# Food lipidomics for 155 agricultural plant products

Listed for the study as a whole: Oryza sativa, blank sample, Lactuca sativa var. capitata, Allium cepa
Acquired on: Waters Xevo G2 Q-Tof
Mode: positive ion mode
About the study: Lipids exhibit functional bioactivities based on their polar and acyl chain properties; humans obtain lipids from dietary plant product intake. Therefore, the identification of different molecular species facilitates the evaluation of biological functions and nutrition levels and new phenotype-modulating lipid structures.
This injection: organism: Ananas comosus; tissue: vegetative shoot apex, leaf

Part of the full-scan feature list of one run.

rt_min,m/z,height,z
11.06,392.2903,4.0e2,-
11.06,942.9014,4.0e2,-
11.07,158.1543,4.0e2,-
11.07,1003.7068,3.9e2,-
11.07,190.9592,8.1e2,-
11.07,976.9265,7.5e2,1
11.08,188.9582,8.0e2,-
11.08,171.1466,7.3e2,-
11.08,872.5617,7.1e2,-
11.08,183.1491,5.2e2,-
11.08,1014.9234,7.0e2,-
11.08,190.9560,6.4e2,-
11.08,155.1167,5.3e2,-
11.09,151.1244,4.2e2,-
11.09,279.1572,6.6e2,-
11.10,890.8807,7.0e2,-
11.10,690.4985,5.8e2,-
11.10,427.3804,5.3e2,-
11.10,450.3502,5.2e2,-
11.10,128.1090,5.1e2,-
11.10,188.9626,3.9e2,-
11.10,139.1255,4.8e2,-
11.11,114.0928,4.2e2,-
11.11,147.9324,1.3e3,-
11.11,183.1448,4.5e2,-
11.11,419.3131,4.0e2,-
11.12,171.1499,6.2e2,-
11.13,102.0941,5.0e2,-
11.14,1002.9310,6.1e2,-
11.14,871.5651,1.3e3,1
11.14,1002.9432,5.8e2,-
11.15,111.0928,1.1e3,-
11.15,392.2904,4.2e2,-
11.15,301.2149,6.1e2,-
11.16,427.3797,6.7e2,-
11.16,1040.9475,3.7e2,-
11.17,747.7871,5.8e2,-
11.17,990.9431,3.6e2,-
11.18,1002.9394,7.2e2,1
11.18,301.2138,5.0e2,-
11.18,183.1477,6.4e2,-
11.19,207.1577,4.7e2,-
11.19,690.5035,4.3e2,1
11.19,279.1617,5.5e2,-
11.19,873.5863,4.0e2,-
11.20,746.7715,5.7e2,-
11.20,747.7724,4.6e2,-
11.20,1002.9279,5.3e2,-
11.21,392.2791,5.7e2,-
11.21,279.1526,5.1e2,-
11.21,716.5213,4.9e2,-
11.22,169.1341,9.3e2,-
11.22,338.3357,4.1e2,-
11.23,427.3733,7.3e2,-
11.23,1108.0435,3.8e2,-
11.23,219.1763,3.7e2,-
11.24,149.9315,1.1e3,-
11.24,916.8879,1.0e3,-
11.24,241.2010,4.1e2,-
11.24,129.1043,6.2e2,-
11.24,149.0254,7.7e2,-
11.24,954.9051,7.3e2,-
11.24,964.9098,5.8e2,-
11.24,392.2946,5.0e2,-
11.24,916.8653,5.0e2,-
11.24,944.9036,3.8e2,-
11.25,279.0891,4.7e2,-
11.25,199.1691,4.6e2,-
11.25,1029.9409,3.6e2,-
11.25,871.5840,9.1e2,1
11.25,183.1513,5.0e2,-
11.26,955.8994,6.0e2,-
11.26,1021.9351,4.9e2,1
11.26,954.8806,4.6e2,-
11.26,928.8807,7.5e2,1
11.26,964.9332,5.0e2,-
11.27,427.3816,7.1e2,-
11.27,1068.0321,6.6e2,1
11.27,928.8984,5.5e2,-
11.27,392.2893,4.8e2,-
11.27,219.1723,4.0e2,-
11.28,871.5659,1.6e3,-
11.28,128.1098,6.7e2,-
11.28,1006.8987,6.5e2,-
11.28,943.8995,6.2e2,-
11.28,301.2114,5.5e2,-
11.28,188.9583,9.8e2,-
11.28,944.8874,5.1e2,-
11.28,125.1098,3.8e2,-
11.29,903.8726,1.8e3,-
11.29,125.0986,3.8e2,-
11.29,716.5232,4.5e2,-
11.30,149.0238,1.1e3,-
11.30,1135.0037,3.6e2,-
11.30,391.2829,1.8e3,-
11.30,188.9559,8.4e2,-
11.30,207.1605,3.9e2,-
11.31,904.8746,9.5e2,1
11.31,980.9181,7.0e2,1
11.31,207.1551,5.2e2,-
11.31,964.9149,4.2e2,-
11.31,954.8932,7.9e2,-
11.31,990.9725,4.6e2,-
11.31,301.2224,4.4e2,-
11.31,930.8799,4.2e2,-
11.31,231.1585,3.6e2,-
11.31,993.7261,6.5e2,-
11.31,991.7449,3.8e2,-
11.32,981.9078,7.5e2,-
11.32,903.9074,4.0e2,-
11.33,1067.0129,8.7e2,-
11.33,129.1047,6.5e2,-
11.33,992.9562,4.4e2,-
11.33,149.9290,1.0e3,-
11.33,128.1069,4.7e2,-
11.34,690.5080,4.8e2,-
11.34,190.9575,1.3e3,-
11.34,990.9361,6.6e2,1
11.34,301.2113,4.9e2,-
11.35,167.0349,4.4e2,-
11.35,1006.9195,4.0e2,-
11.35,1237.1315,4.3e2,-
11.35,714.5107,3.7e2,1
11.35,392.2868,5.0e2,-
11.36,114.0903,6.7e2,-
11.36,183.1491,4.9e2,-
11.36,990.9243,8.3e2,-
11.36,716.5103,3.7e2,-
11.37,139.1274,4.1e2,-
11.37,149.9323,1.1e3,-
11.37,873.5719,5.3e2,-
11.37,427.3668,3.7e2,-
11.38,1299.2382,6.3e2,1
11.38,1135.0204,5.3e2,1
11.38,170.1292,1.5e3,-
11.39,690.4998,5.0e2,-
11.39,125.1082,4.8e2,-
11.40,151.1231,3.7e2,-
11.41,171.1318,3.8e2,-
11.42,171.1513,3.9e2,-
11.42,167.0384,4.1e2,-
11.42,129.1044,3.9e2,-
11.44,279.1589,4.9e2,-
11.44,391.2900,1.1e3,-
11.45,1195.1234,8.8e2,-
11.45,1016.9635,6.4e2,-
11.45,690.4978,4.1e2,-
11.45,114.0889,5.0e2,-
11.45,129.1022,4.9e2,-
11.46,128.1091,4.1e2,-
11.46,871.5475,7.0e2,-
11.46,1287.0013,7.0e2,-
11.46,251.1861,4.4e2,-
11.46,338.3398,4.2e2,-
11.47,169.1350,8.3e2,-
11.47,1196.1321,8.3e2,-
11.47,690.5107,4.3e2,-
11.48,1195.0953,8.7e2,-
11.48,129.1066,8.4e2,-
11.48,871.5909,7.6e2,-
11.48,183.1517,6.3e2,-
11.48,1285.0149,3.7e2,-
11.49,427.3739,7.6e2,-
11.49,167.0345,3.6e2,-
11.49,155.1252,5.7e2,-
11.49,872.5571,5.0e2,-
11.50,301.2233,3.7e2,-
11.50,171.1465,6.9e2,-
11.50,1284.9867,6.1e2,1
11.51,944.8876,3.9e2,-
11.51,149.9315,1.1e3,-
11.51,167.0309,4.0e2,-
11.51,114.0932,3.7e2,-
11.52,190.9608,9.1e2,-
11.52,207.1593,4.0e2,-
11.52,301.2133,4.7e2,-
11.52,171.1500,4.7e2,-
11.52,536.4320,4.2e2,-
11.53,427.3794,6.9e2,-
11.53,1195.1623,3.5e2,-
11.53,690.5279,9.3e2,-
11.53,714.5279,3.6e2,-
11.54,338.3427,5.0e2,-
11.54,1042.9610,5.2e2,-
11.54,1205.3241,4.8e2,-
11.55,149.0241,8.2e2,-
11.55,199.1692,4.4e2,-
11.55,391.2843,1.7e3,1
11.55,1057.9945,4.6e2,-
11.56,1033.7794,6.0e2,-
11.56,758.5501,4.6e2,-
11.57,872.5586,5.7e2,-
11.57,207.1636,4.3e2,-
11.57,147.9314,1.2e3,-
11.57,1031.7690,6.9e2,-
11.57,279.1696,4.8e2,-
11.58,1034.7522,5.6e2,-
11.58,945.9013,4.3e2,-
11.58,916.8877,9.4e2,-
11.58,985.9558,7.6e2,-
11.59,917.8826,9.8e2,-
11.59,169.1333,8.7e2,-
11.59,1033.7628,4.7e2,-
11.59,1032.7655,4.4e2,-
11.59,118.0875,3.7e2,-
11.59,983.9329,1.1e3,-
11.59,1032.7914,4.8e2,-
11.59,1043.9829,4.4e2,-
11.60,170.1293,1.2e3,-
11.60,219.1739,3.9e2,-
11.60,147.9240,6.7e2,-
11.60,301.2182,5.0e2,-
11.60,151.1211,4.3e2,-
11.60,167.0366,3.9e2,-
11.61,190.9578,9.8e2,-
11.61,149.9301,9.2e2,-
11.61,958.9187,4.5e2,-
11.61,149.0217,7.2e2,-
11.61,1031.7943,6.4e2,-
11.61,945.8774,3.7e2,-
11.61,916.8773,1.4e3,-
11.61,171.1469,4.7e2,-
11.61,427.3851,4.6e2,-
11.61,718.5211,4.2e2,-
11.62,944.9120,1.3e3,-
11.62,873.5751,3.7e2,-
11.63,1005.9586,3.6e2,-
11.63,427.3767,6.6e2,-
11.63,125.1064,5.4e2,-
11.63,183.1487,5.1e2,-
11.64,944.9023,1.0e3,-
11.64,983.9300,7.0e2,-
11.64,128.1084,4.5e2,-
11.64,1033.7651,5.4e2,-
11.64,450.3660,5.3e2,-
11.65,167.0304,4.3e2,-
11.65,338.3433,3.9e2,-
11.65,918.9046,3.5e2,-
11.65,916.8680,9.7e2,-
11.65,149.9316,9.1e2,-
11.65,171.1517,5.2e2,-
11.65,872.5939,3.7e2,-
11.66,188.9589,1.2e3,-
11.66,142.1245,4.9e2,-
11.66,128.1051,5.8e2,-
11.66,392.2852,4.5e2,-
11.67,427.3832,5.1e2,-
11.67,114.0952,4.6e2,-
11.67,690.5025,4.3e2,-
11.67,916.8814,1.0e3,-
11.67,1203.3366,8.2e2,-
11.68,190.9606,8.7e2,-
11.68,149.9345,7.4e2,-
11.68,139.1238,4.3e2,-
11.68,1205.8444,6.0e2,-
11.69,151.1250,4.5e2,-
11.69,872.5741,1.0e3,-
11.70,169.1338,1.1e3,-
11.70,129.1051,4.2e2,-
11.70,167.0331,5.2e2,-
11.71,1202.8257,3.9e2,-
11.71,1204.3378,4.0e2,-
11.71,692.5340,4.9e2,-
11.72,111.0917,1.1e3,-
11.72,427.3718,6.2e2,-
11.72,1203.8450,4.8e2,-
11.72,142.1208,4.3e2,-
11.73,183.1471,6.1e2,-
11.74,219.1739,5.7e2,-
11.74,714.5136,4.1e2,-
11.74,1204.8293,4.5e2,-
11.74,419.3131,4.0e2,-
11.74,279.1565,4.0e2,-
11.74,129.1023,5.3e2,-
11.75,155.1170,5.8e2,-
11.75,128.1083,4.6e2,-
11.76,1204.3313,5.1e2,-
11.76,690.5174,4.5e2,-
11.77,301.2169,5.4e2,-
11.77,153.1294,5.3e2,-
11.78,139.1233,4.6e2,-
11.78,1203.3144,7.3e2,-
11.80,149.0241,1.8e3,-
11.80,391.2934,7.5e2,-
11.80,1030.9500,4.0e2,-
11.80,151.1212,6.4e2,-
11.81,167.0342,5.0e2,-
11.81,199.1695,4.4e2,-
11.81,169.1357,9.0e2,-
11.81,1202.8309,3.8e2,-
11.83,427.3795,5.6e2,-
11.83,237.1796,4.7e2,-
11.83,279.1582,4.7e2,-
11.84,1203.3188,5.6e2,-
11.84,392.2928,5.3e2,-
11.84,690.4981,9.0e2,-
11.85,872.5785,8.7e2,-
11.85,207.1610,3.8e2,-
11.86,167.0354,4.0e2,-
11.86,427.3680,5.9e2,-
11.86,111.0921,9.2e2,-
11.86,1203.3443,6.1e2,-
11.86,758.5819,5.1e2,-
11.86,125.1087,5.1e2,-
11.86,151.1247,4.5e2,-
11.87,170.1462,4.4e2,-
11.87,1204.0930,3.9e2,-
11.87,931.8823,4.5e2,-
11.88,871.5695,1.1e3,-
11.88,1164.0407,8.7e2,-
11.90,149.9322,1.2e3,-
11.90,716.5016,4.1e2,-
11.90,1204.8449,5.4e2,-
11.90,128.1079,4.3e2,-
11.90,188.9592,9.9e2,-
11.90,392.2886,5.7e2,-
11.90,972.9357,5.2e2,-
11.90,956.9092,3.8e2,-
11.90,1008.9397,3.6e2,-
11.91,932.9134,6.4e2,-
11.91,183.1514,4.9e2,-
11.91,427.3659,4.5e2,-
11.91,1164.0612,7.4e2,1
11.91,190.9545,6.6e2,-
11.91,971.9200,5.9e2,-
11.91,114.0927,5.2e2,-
11.91,301.2182,4.7e2,-
11.92,1203.8631,3.8e2,-
11.92,450.3497,4.3e2,-
11.93,155.1203,3.9e2,-
11.93,716.5177,3.7e2,-
11.93,872.5468,5.3e2,-
11.93,933.8945,4.3e2,-
11.94,972.9113,8.5e2,-
11.94,149.9274,7.2e2,-
11.94,171.1473,6.3e2,-
11.94,1021.7770,6.2e2,-
11.94,118.0886,4.2e2,-
11.94,1163.0523,1.1e3,-
11.94,149.0217,9.0e2,-
11.95,932.9048,1.1e3,-
11.95,1019.7744,5.6e2,-
11.95,183.1469,5.0e2,-
11.96,885.5604,4.4e2,-
11.96,1022.7663,4.2e2,-
11.96,207.1607,4.0e2,-
11.96,972.9482,8.4e2,-
11.96,915.5760,5.0e2,-
11.96,714.4884,4.7e2,-
11.96,959.9499,4.4e2,-
11.96,1018.9716,4.1e2,-
11.96,171.1508,6.6e2,-
11.96,690.5250,4.3e2,-
11.96,279.1629,3.6e2,-
11.97,871.5652,1.0e3,-
11.97,956.9224,4.7e2,-
11.97,190.9580,8.6e2,-
11.97,241.2074,4.3e2,-
11.98,932.8922,1.6e3,-
11.98,125.1095,5.5e2,-
11.99,338.3356,3.6e2,-
11.99,1203.3169,3.5e2,-
12.00,1021.7549,8.9e2,-
12.00,971.9262,7.5e2,-
12.00,1204.3366,5.0e2,-
12.01,871.5730,1.1e3,-
12.01,972.9337,9.0e2,-
12.01,1203.8220,4.2e2,-
12.01,129.1044,8.2e2,-
12.01,251.1866,5.0e2,-
12.01,1019.7532,4.0e2,-
12.02,129.1014,5.4e2,-
12.02,971.8982,4.1e2,-
12.03,155.1170,3.7e2,-
12.03,207.1630,3.8e2,-
12.03,427.3777,5.6e2,-
12.03,690.5080,4.7e2,-
12.03,973.9222,3.9e2,-
12.03,125.1050,3.6e2,-
12.04,188.9601,9.6e2,-
12.04,190.9564,8.6e2,-
12.05,391.2844,2.0e3,1
12.05,872.5745,7.8e2,1
12.05,301.2162,5.3e2,-
12.05,871.5834,1.2e3,-
12.06,183.1502,5.1e2,-
12.06,167.0361,4.6e2,-
12.07,1204.8210,5.2e2,-
12.07,690.4977,4.1e2,-
12.07,871.5614,1.4e3,-
12.07,125.1029,4.2e2,-
12.09,450.3551,5.2e2,-
12.09,158.1552,6.8e2,-
12.09,190.9600,5.6e2,-
12.10,183.1480,4.8e2,-
12.10,139.1228,4.3e2,-
12.11,1339.2722,5.3e2,-
12.12,128.1048,3.6e2,-
12.12,169.1351,9.3e2,-
12.13,190.9513,5.6e2,-
